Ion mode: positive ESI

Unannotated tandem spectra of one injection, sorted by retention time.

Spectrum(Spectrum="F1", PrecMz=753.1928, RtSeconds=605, peak_mz=[175.1351, 325.2344, 447.2848, 706.4836, 749.4973, 749.8298, 750.1760, 750.5024, 751.1891, 753.1919], I=[39, 21, 25, 25, 81, 95, 100, 64, 32, 29])

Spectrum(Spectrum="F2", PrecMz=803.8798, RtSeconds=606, peak_mz=[744.5051, 755.1912, 799.5430, 799.8782, 800.0660, 800.2048, 800.5541, 801.8954, 802.2168, 803.8786], I=[5, 5, 7, 8, 6, 6, 5, 13, 9, 100])

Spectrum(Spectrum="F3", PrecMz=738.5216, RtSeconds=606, peak_mz=[117.0921, 175.1347, 349.2525, 735.1611, 735.4993, 735.8314, 736.1656, 736.5022, 736.8318, 738.5225], I=[38, 22, 19, 19, 100, 84, 49, 35, 28, 30])

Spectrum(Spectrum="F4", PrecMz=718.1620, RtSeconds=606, peak_mz=[387.2334, 437.2872, 495.2649, 563.3828, 663.4457, 679.4573, 715.4757, 715.8193, 716.1487, 716.4951], I=[25, 23, 17, 21, 18, 20, 98, 100, 60, 45])

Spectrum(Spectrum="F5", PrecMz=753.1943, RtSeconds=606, peak_mz=[117.0925, 186.1212, 438.7815, 749.5192, 749.8367, 750.0109, 750.1773, 750.5067, 751.1851, 751.5041], I=[15, 22, 15, 71, 100, 18, 48, 76, 17, 28])

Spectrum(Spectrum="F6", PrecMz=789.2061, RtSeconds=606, peak_mz=[99.0817, 124.0855, 770.2069, 784.8797, 785.1990, 785.5341, 785.8727, 787.2078, 787.5532, 789.2016], I=[6, 10, 9, 6, 21, 17, 7, 8, 10, 100])

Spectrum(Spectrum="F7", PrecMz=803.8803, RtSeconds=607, peak_mz=[755.1849, 784.2014, 784.5336, 799.8621, 800.0632, 800.2097, 801.5411, 801.8823, 802.2298, 803.8793], I=[4, 4, 6, 9, 5, 8, 6, 5, 7, 100])

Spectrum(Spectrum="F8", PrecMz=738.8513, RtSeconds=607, peak_mz=[320.8863, 380.2409, 438.7974, 723.4867, 735.4926, 735.8306, 736.1639, 736.7380, 737.1691, 738.8541], I=[25, 36, 32, 29, 100, 42, 62, 37, 29, 37])

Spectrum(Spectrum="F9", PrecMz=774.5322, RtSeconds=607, peak_mz=[720.8178, 721.8206, 754.8461, 755.5145, 770.1912, 770.5248, 770.8589, 771.1981, 771.5074, 774.5296], I=[26, 14, 17, 17, 24, 100, 64, 32, 19, 88])

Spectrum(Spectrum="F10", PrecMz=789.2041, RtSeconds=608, peak_mz=[706.1434, 740.5004, 769.5209, 784.8693, 785.1993, 785.5417, 786.5417, 787.2237, 787.5657, 789.2013], I=[4, 4, 4, 6, 16, 8, 5, 5, 9, 100])

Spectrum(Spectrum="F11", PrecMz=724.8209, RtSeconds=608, peak_mz=[685.4375, 686.4380, 706.4792, 720.8227, 721.1594, 721.4956, 721.8266, 722.1511, 722.4975, 724.8259], I=[75, 52, 13, 42, 99, 100, 38, 12, 11, 88])

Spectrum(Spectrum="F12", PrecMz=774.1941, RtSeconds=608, peak_mz=[720.8302, 755.1846, 755.5233, 769.8600, 770.1919, 770.5266, 770.8587, 771.1928, 771.5306, 774.1915], I=[10, 10, 8, 23, 100, 70, 29, 11, 11, 61])

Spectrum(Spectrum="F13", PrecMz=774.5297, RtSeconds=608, peak_mz=[754.8441, 755.1802, 755.5135, 770.1812, 770.5242, 770.8591, 771.0445, 771.1876, 772.8768, 774.5289], I=[15, 13, 23, 22, 71, 18, 10, 18, 10, 100])

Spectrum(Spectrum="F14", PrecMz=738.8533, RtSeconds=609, peak_mz=[175.1301, 286.8571, 679.4732, 735.1647, 735.4951, 735.8283, 735.9745, 736.1709, 736.5118, 738.8443], I=[38, 39, 34, 38, 100, 48, 42, 44, 44, 84])

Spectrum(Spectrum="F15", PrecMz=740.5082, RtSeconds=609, peak_mz=[87.0435, 117.0888, 175.1332, 215.1440, 301.2011, 736.7429, 737.0052, 738.5304, 738.8563, 740.5068], I=[1, 1, 1, 1, 1, 1, 1, 2, 5, 100])

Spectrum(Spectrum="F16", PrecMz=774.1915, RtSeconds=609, peak_mz=[725.4986, 754.8452, 755.5242, 769.8554, 770.1916, 770.5260, 770.8530, 771.1935, 771.5294, 774.1932], I=[13, 16, 13, 39, 100, 63, 36, 20, 12, 96])

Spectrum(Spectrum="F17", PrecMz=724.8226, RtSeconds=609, peak_mz=[663.4493, 685.4358, 686.4369, 706.1448, 720.8304, 721.1593, 721.4909, 721.8250, 722.1420, 724.8231], I=[10, 33, 10, 9, 10, 44, 37, 21, 9, 100])

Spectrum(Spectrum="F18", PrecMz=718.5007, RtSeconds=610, peak_mz=[175.1280, 325.2169, 409.2659, 467.3129, 525.3524, 554.8745, 715.4801, 715.8135, 716.1465, 716.4796], I=[20, 26, 51, 21, 26, 21, 100, 74, 41, 54])

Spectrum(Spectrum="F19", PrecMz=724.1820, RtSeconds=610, peak_mz=[233.1724, 363.9189, 685.4363, 686.4366, 706.4907, 720.8220, 721.1594, 721.4963, 721.8232, 724.1923], I=[16, 11, 32, 12, 12, 86, 100, 42, 38, 17])

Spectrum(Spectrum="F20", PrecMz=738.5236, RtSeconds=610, peak_mz=[612.4141, 679.4661, 735.2518, 735.5005, 735.8394, 736.0981, 736.1774, 736.5108, 736.7470, 736.9805], I=[47, 38, 41, 66, 100, 42, 83, 84, 62, 61])

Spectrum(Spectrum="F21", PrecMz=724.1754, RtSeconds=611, peak_mz=[215.1450, 505.3315, 685.4404, 706.4833, 718.5039, 720.8262, 721.1561, 721.4917, 721.8347, 722.4971], I=[12, 12, 37, 17, 14, 86, 100, 74, 22, 18])

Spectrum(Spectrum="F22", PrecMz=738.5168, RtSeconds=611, peak_mz=[247.8288, 447.2959, 505.3342, 734.8257, 735.4990, 735.8353, 736.1696, 736.4965, 736.9849, 738.5187], I=[40, 44, 62, 72, 95, 93, 44, 100, 49, 56])

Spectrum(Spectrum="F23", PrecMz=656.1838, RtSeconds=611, peak_mz=[157.0782, 175.1356, 268.1321, 426.8046, 577.3729, 652.9425, 653.4752, 653.9777, 654.4491, 656.1899], I=[8, 12, 8, 9, 8, 14, 26, 14, 8, 100])

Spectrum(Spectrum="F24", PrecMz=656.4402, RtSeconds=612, peak_mz=[175.1353, 217.1177, 233.1761, 330.7303, 652.9277, 653.4669, 653.5717, 653.9684, 654.4593, 656.4392], I=[25, 16, 11, 14, 12, 17, 12, 13, 14, 100])

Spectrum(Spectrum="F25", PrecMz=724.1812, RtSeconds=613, peak_mz=[286.8563, 364.2412, 621.4108, 685.4312, 686.4442, 720.8223, 721.1616, 721.4858, 721.8267, 722.4993], I=[26, 18, 19, 56, 20, 78, 100, 58, 44, 24])

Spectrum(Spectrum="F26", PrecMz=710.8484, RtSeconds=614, peak_mz=[108.0872, 117.0909, 175.1360, 279.1985, 291.2192, 706.8188, 707.1523, 707.4891, 707.8313, 708.8255], I=[18, 22, 15, 16, 14, 69, 100, 29, 27, 14])

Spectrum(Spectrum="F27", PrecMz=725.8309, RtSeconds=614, peak_mz=[117.0935, 244.1677, 364.2478, 563.3759, 685.4343, 686.4360, 718.4998, 723.8478, 724.1769, 725.8310], I=[1, 1, 1, 1, 1, 1, 1, 3, 4, 100])

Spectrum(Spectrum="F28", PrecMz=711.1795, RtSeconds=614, peak_mz=[99.0783, 117.0924, 137.1071, 195.8047, 233.1752, 273.1866, 295.1937, 505.3259, 707.4836, 709.4869], I=[17, 33, 16, 34, 22, 33, 17, 19, 100, 22])

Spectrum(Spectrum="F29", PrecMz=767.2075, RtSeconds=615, peak_mz=[99.0823, 206.1427, 438.2907, 540.3450, 740.5129, 740.8392, 741.1657, 764.1917, 764.5044, 764.8526], I=[67, 42, 71, 42, 62, 58, 49, 57, 100, 69])

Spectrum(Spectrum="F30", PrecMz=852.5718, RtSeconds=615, peak_mz=[725.4937, 740.1713, 740.5054, 740.8535, 774.5358, 847.7144, 848.5790, 849.5449, 850.9246, 852.5770], I=[14, 23, 14, 17, 14, 14, 28, 13, 13, 100])

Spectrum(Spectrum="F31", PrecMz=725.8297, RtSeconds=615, peak_mz=[117.0901, 186.1246, 267.1804, 305.8743, 389.2487, 679.4536, 685.4361, 723.8489, 724.1792, 725.8302], I=[1, 2, 1, 1, 1, 1, 2, 2, 3, 100])

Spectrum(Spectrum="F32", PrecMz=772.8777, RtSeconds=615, peak_mz=[108.0846, 576.3851, 768.8542, 769.1735, 769.5161, 769.8546, 770.0407, 770.1895, 770.5251, 770.8666], I=[15, 15, 52, 30, 77, 100, 15, 32, 26, 15])

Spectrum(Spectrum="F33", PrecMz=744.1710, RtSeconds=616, peak_mz=[725.4980, 725.8301, 740.1703, 740.5050, 740.8395, 741.1736, 741.5085, 741.8483, 742.1781, 744.1702], I=[5, 5, 35, 98, 100, 48, 17, 6, 4, 9])

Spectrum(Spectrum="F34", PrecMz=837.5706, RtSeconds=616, peak_mz=[173.0784, 197.1119, 741.1805, 774.1918, 796.5373, 833.2246, 833.5662, 833.9060, 835.2184, 837.5700], I=[29, 14, 12, 13, 14, 12, 27, 32, 16, 100])

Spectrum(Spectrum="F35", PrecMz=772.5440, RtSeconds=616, peak_mz=[725.5048, 768.5171, 768.8564, 769.1771, 769.5266, 769.8428, 770.1899, 770.5223, 770.8795, 772.5471], I=[21, 25, 47, 55, 46, 53, 100, 49, 16, 18])

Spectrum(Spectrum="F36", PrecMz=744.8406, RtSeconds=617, peak_mz=[725.4933, 725.8273, 726.1669, 740.5087, 740.8373, 740.9933, 741.1759, 741.5140, 741.8414, 744.8393], I=[16, 25, 11, 20, 100, 8, 93, 48, 21, 42])

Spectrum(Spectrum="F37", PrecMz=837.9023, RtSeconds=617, peak_mz=[173.0798, 725.5125, 726.1719, 759.8511, 833.5546, 833.5814, 835.5729, 835.9037, 836.2310, 837.9043], I=[9, 13, 22, 11, 12, 15, 10, 13, 10, 100])

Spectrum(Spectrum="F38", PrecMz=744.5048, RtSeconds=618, peak_mz=[725.4935, 725.8275, 740.1622, 740.5021, 740.8400, 741.1765, 741.5087, 741.8344, 742.1689, 744.5074], I=[9, 10, 5, 59, 100, 65, 20, 6, 6, 21])

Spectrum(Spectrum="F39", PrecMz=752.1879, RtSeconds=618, peak_mz=[431.2705, 725.4846, 725.8245, 726.1640, 726.5121, 748.5208, 749.5068, 749.8376, 750.1641, 750.5076], I=[30, 46, 65, 90, 28, 29, 100, 86, 54, 37])

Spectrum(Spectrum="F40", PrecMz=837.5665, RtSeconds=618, peak_mz=[157.1233, 726.1662, 796.7943, 833.5532, 833.6086, 833.8973, 834.5637, 835.5842, 835.9055, 837.5649], I=[8, 9, 9, 16, 8, 9, 12, 13, 12, 100])

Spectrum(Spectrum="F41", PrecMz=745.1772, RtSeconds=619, peak_mz=[389.2562, 670.9499, 725.5054, 725.8317, 726.1672, 741.1736, 741.5123, 741.8401, 742.8629, 745.1779], I=[10, 9, 37, 35, 49, 89, 66, 28, 10, 100])

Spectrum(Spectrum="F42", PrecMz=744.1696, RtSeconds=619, peak_mz=[725.4908, 725.8241, 726.1719, 740.1732, 740.5071, 740.8409, 741.1766, 741.5090, 741.8469, 744.1700], I=[6, 7, 5, 30, 100, 83, 49, 19, 6, 24])

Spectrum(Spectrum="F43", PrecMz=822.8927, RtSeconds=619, peak_mz=[796.5511, 818.5474, 818.8894, 819.2314, 819.5243, 819.5712, 820.5819, 821.0805, 821.2363, 822.8904], I=[9, 31, 58, 23, 12, 14, 18, 12, 12, 100])

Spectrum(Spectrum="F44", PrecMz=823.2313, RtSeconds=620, peak_mz=[726.1568, 769.1795, 774.5449, 818.8870, 819.0764, 819.2213, 819.5473, 819.9126, 821.5618, 823.2278], I=[10, 6, 7, 9, 6, 27, 23, 6, 8, 100])

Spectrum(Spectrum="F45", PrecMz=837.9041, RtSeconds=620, peak_mz=[173.0801, 725.8423, 774.5323, 811.5519, 833.5820, 835.5909, 835.9193, 836.0836, 836.2365, 837.9047], I=[5, 5, 4, 4, 5, 6, 11, 10, 9, 100])

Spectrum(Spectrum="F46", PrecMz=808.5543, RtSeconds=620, peak_mz=[117.0887, 788.8690, 789.1996, 804.2169, 804.5546, 804.8823, 805.2008, 806.5723, 806.8871, 808.5491], I=[12, 13, 11, 28, 57, 32, 11, 17, 14, 100])

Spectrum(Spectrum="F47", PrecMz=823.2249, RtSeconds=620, peak_mz=[591.3802, 603.8925, 774.2060, 804.2109, 819.2130, 819.5580, 821.2435, 821.4119, 821.5919, 823.2309], I=[6, 5, 10, 7, 14, 11, 10, 5, 5, 100])

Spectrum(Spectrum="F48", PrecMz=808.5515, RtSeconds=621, peak_mz=[759.5159, 774.1987, 789.1983, 804.2151, 804.5516, 804.8792, 806.0547, 806.5948, 806.8923, 808.5494], I=[8, 8, 18, 26, 33, 25, 10, 9, 10, 100])

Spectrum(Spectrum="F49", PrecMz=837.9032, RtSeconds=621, peak_mz=[101.0979, 407.2110, 726.1650, 783.5308, 834.5825, 835.5981, 835.9158, 836.0942, 836.2473, 837.9024], I=[5, 7, 5, 6, 6, 9, 6, 8, 10, 100])

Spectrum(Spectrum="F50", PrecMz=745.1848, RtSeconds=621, peak_mz=[99.0823, 175.1334, 725.4977, 725.8348, 726.1652, 741.1774, 741.5100, 742.5031, 743.5049, 745.1795], I=[8, 8, 19, 18, 19, 46, 30, 8, 9, 100])

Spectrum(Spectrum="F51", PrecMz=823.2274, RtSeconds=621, peak_mz=[282.2112, 725.5117, 818.8964, 819.2197, 819.5685, 819.8900, 820.5666, 820.8899, 821.5662, 823.2297], I=[6, 6, 8, 6, 10, 6, 7, 10, 13, 100])

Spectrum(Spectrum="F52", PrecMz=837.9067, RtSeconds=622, peak_mz=[725.8215, 789.3601, 834.1053, 834.5772, 834.9071, 835.1065, 835.5667, 835.9119, 836.2518, 837.8978], I=[5, 5, 6, 6, 7, 8, 7, 5, 8, 100])

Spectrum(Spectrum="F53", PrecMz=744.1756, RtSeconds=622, peak_mz=[725.5032, 725.8369, 740.1769, 740.5106, 740.7333, 740.8414, 741.1732, 741.5176, 741.8383, 744.1714], I=[6, 11, 36, 100, 7, 78, 35, 27, 7, 50])

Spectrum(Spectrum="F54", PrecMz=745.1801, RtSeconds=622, peak_mz=[175.1326, 725.4960, 725.8343, 726.1653, 726.5060, 741.1793, 741.5158, 741.8389, 742.5127, 745.1783], I=[5, 23, 10, 11, 8, 21, 7, 5, 6, 100])

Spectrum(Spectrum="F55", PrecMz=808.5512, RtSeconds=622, peak_mz=[759.8572, 804.2189, 804.5471, 804.8878, 805.2011, 805.5594, 805.8940, 806.5707, 806.8964, 808.5531], I=[9, 12, 25, 11, 11, 13, 9, 22, 10, 100])

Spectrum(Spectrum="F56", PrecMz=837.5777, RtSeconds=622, peak_mz=[117.0896, 389.2521, 725.4890, 788.8786, 808.5829, 833.2071, 833.5768, 835.0804, 835.6011, 835.9130], I=[63, 54, 100, 53, 53, 63, 67, 80, 87, 60])

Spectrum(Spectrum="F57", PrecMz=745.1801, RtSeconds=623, peak_mz=[215.1463, 725.4944, 725.8279, 741.1785, 741.5123, 741.8472, 742.5154, 743.1978, 743.5190, 745.1765], I=[3, 11, 11, 8, 10, 4, 6, 4, 8, 100])

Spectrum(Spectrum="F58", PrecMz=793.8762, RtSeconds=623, peak_mz=[725.4931, 740.1777, 740.5035, 740.8327, 774.2042, 789.5399, 789.8716, 790.2073, 790.5470, 793.8702], I=[14, 14, 22, 16, 18, 37, 83, 47, 30, 100])

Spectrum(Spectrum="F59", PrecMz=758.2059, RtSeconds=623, peak_mz=[137.1004, 447.2922, 476.3413, 505.3366, 754.8478, 755.0402, 755.1824, 755.5150, 755.8557, 758.2037], I=[23, 27, 23, 28, 100, 28, 78, 49, 30, 66])

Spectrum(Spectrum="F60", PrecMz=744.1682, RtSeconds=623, peak_mz=[496.3395, 725.4874, 725.8303, 726.5068, 740.1677, 740.5059, 740.8433, 741.1701, 741.5030, 744.1727], I=[11, 18, 14, 13, 66, 100, 94, 42, 22, 84])

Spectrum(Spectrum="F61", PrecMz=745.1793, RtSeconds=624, peak_mz=[99.0833, 725.4946, 725.8376, 726.1774, 741.1660, 741.5078, 742.5164, 743.1773, 743.5243, 745.1755], I=[4, 8, 7, 4, 5, 4, 4, 3, 6, 100])

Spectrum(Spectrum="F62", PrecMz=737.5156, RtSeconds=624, peak_mz=[117.0921, 467.3072, 525.8577, 554.3748, 734.0317, 734.5302, 734.8328, 735.1551, 735.4966, 735.8278], I=[27, 28, 32, 43, 28, 36, 100, 70, 64, 41])

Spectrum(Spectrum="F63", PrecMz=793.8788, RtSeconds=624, peak_mz=[343.1998, 735.4886, 740.1602, 744.8370, 774.2019, 789.5363, 789.8643, 790.2028, 790.5392, 793.8694], I=[9, 11, 12, 10, 9, 23, 61, 31, 15, 100])

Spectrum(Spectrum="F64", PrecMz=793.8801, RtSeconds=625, peak_mz=[551.7000, 744.8372, 759.8530, 774.1821, 789.5307, 789.8713, 790.1993, 790.5514, 791.5416, 793.8728], I=[10, 14, 12, 13, 16, 73, 26, 16, 11, 100])

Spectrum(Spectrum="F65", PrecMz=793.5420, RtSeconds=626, peak_mz=[744.8535, 774.1915, 774.5265, 789.2051, 789.5424, 789.8719, 790.2033, 790.5391, 790.5751, 793.5412], I=[13, 18, 28, 27, 83, 63, 44, 9, 10, 100])

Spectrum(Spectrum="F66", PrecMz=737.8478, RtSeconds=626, peak_mz=[157.1210, 186.1258, 247.8287, 467.3127, 621.4265, 734.5206, 734.8149, 735.1718, 735.4964, 736.1718], I=[40, 45, 37, 40, 46, 48, 43, 100, 76, 41])

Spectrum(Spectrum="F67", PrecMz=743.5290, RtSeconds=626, peak_mz=[117.0917, 496.3234, 725.8352, 737.5035, 740.1694, 740.5067, 740.8386, 741.1702, 741.5134, 741.8401], I=[35, 16, 15, 17, 100, 92, 98, 34, 30, 20])

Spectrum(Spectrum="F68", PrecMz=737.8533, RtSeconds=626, peak_mz=[117.0931, 186.1242, 273.1856, 438.2837, 525.3561, 679.4349, 734.8331, 735.1584, 735.4946, 735.8347], I=[32, 43, 27, 46, 31, 34, 100, 88, 94, 71])

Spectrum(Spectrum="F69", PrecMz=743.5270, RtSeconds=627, peak_mz=[175.1351, 273.1903, 679.4580, 725.5048, 740.1705, 740.5094, 740.7431, 740.8452, 741.1725, 741.5228], I=[18, 19, 15, 17, 69, 100, 19, 43, 25, 30])

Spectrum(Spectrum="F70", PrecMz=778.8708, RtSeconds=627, peak_mz=[725.8386, 759.5117, 759.8538, 774.5316, 774.8616, 775.2009, 775.5306, 775.8680, 776.5376, 778.8658], I=[9, 14, 6, 21, 100, 59, 48, 7, 10, 21])

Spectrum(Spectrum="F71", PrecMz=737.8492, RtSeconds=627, peak_mz=[247.8331, 267.1779, 389.2536, 467.3083, 495.3203, 496.3218, 734.8210, 735.1617, 735.4818, 735.8344], I=[63, 59, 57, 46, 51, 47, 83, 100, 48, 55])

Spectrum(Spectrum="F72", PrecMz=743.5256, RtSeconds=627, peak_mz=[380.7454, 389.2509, 621.4190, 725.4851, 725.8273, 740.1761, 740.4984, 740.8425, 741.1688, 743.5219], I=[18, 20, 22, 18, 30, 100, 72, 56, 26, 32])

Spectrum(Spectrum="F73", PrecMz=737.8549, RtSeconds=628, peak_mz=[115.0764, 267.1805, 363.9156, 438.2832, 496.3344, 525.3476, 692.7093, 734.8286, 735.1713, 735.8397], I=[47, 80, 57, 48, 62, 46, 63, 94, 100, 85])

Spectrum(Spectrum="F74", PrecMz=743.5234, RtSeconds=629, peak_mz=[186.1233, 725.4982, 737.5087, 739.9843, 740.1733, 740.5052, 740.8341, 741.1705, 741.8444, 743.5238], I=[35, 22, 23, 26, 50, 100, 29, 22, 23, 29])

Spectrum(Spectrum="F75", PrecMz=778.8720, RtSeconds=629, peak_mz=[725.8264, 759.5219, 759.8576, 760.1813, 774.5287, 774.8629, 775.2038, 775.5322, 775.8668, 778.8607], I=[9, 14, 7, 12, 20, 100, 43, 23, 12, 32])

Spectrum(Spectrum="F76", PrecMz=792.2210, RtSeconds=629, peak_mz=[744.8366, 760.1879, 788.2172, 788.5438, 788.8705, 789.1947, 789.5380, 789.8770, 790.5521, 792.2206], I=[15, 21, 13, 24, 75, 42, 100, 38, 17, 20])

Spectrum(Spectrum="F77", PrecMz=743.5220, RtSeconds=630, peak_mz=[99.0811, 563.3760, 725.4954, 739.9858, 740.1663, 740.2273, 740.4999, 740.8376, 741.1777, 741.5317], I=[47, 41, 33, 53, 82, 56, 100, 97, 29, 39])

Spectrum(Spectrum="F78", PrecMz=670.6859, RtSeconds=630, peak_mz=[173.0838, 193.0816, 265.9626, 507.4492, 601.2436, 667.1899, 667.4409, 668.4468, 669.0981, 670.6955], I=[10, 10, 10, 9, 13, 14, 25, 17, 10, 100])
